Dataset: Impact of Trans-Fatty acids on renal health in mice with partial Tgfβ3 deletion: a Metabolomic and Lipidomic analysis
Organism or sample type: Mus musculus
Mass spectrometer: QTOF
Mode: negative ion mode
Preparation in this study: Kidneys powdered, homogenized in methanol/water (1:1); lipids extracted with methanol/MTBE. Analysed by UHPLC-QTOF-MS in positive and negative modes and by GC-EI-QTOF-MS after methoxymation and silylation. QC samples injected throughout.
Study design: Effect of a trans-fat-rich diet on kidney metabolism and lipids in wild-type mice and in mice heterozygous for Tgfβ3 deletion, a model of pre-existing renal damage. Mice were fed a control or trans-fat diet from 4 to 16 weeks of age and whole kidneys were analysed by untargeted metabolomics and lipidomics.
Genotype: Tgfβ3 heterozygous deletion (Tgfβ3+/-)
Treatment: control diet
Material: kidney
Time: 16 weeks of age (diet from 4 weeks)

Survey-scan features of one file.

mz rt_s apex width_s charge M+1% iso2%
598.246 52 2.1e3 7 - - -
241.052 52 1.5e3 12 - - -
137.025 52 1.4e3 8 - - -
401.019 52 1.1e3 17 - - -
415.232 52 1.1e3 5 - - -
263.128 52 1.0e3 8 - - -
456.157 52 1.0e3 13 - - -
215.052 53 2.8e3 12 - - -
329.233 53 2.7e3 8 - - -
357.092 53 1.6e3 15 - - -
180.989 53 1.5e3 7 - - -
281.141 53 1.2e3 5 - - -
299.028 53 1.1e3 12 - - -
149.022 53 1.0e3 8 - - -
260.933 53 9.8e2 9 - - -
452.049 53 9.8e2 7 - - -
122.906 53 9.7e2 16 - - -
136.910 54 4.1e3 59 - - -
251.095 54 3.2e3 6 - - -
210.910 54 2.3e3 25 - - -
327.135 54 1.9e3 4 - - -
275.889 54 1.8e3 13 - - -
244.871 54 1.4e3 19 - - -
169.087 54 1.4e3 7 - - -
342.004 54 1.1e3 14 - - -
596.321 54 1.0e3 6 - - -
230.855 55 2.0e3 25 - - -
164.928 55 2.0e3 36 - - -
346.056 55 1.8e3 39 - - -
246.917 55 1.2e3 13 - - -
225.055 55 1.1e3 12 - - -
209.155 55 9.9e2 4 - - -
244.156 55 9.9e2 4 - - -
330.980 56 3.9e3 12 - - -
346.170 56 3.4e3 5 - - -
196.894 56 1.7e3 44 - - -
227.071 56 1.3e3 11 - - -
230.945 56 1.2e3 15 - - -
280.062 56 1.0e3 4 - - -
323.031 56 1.0e3 20 - - -
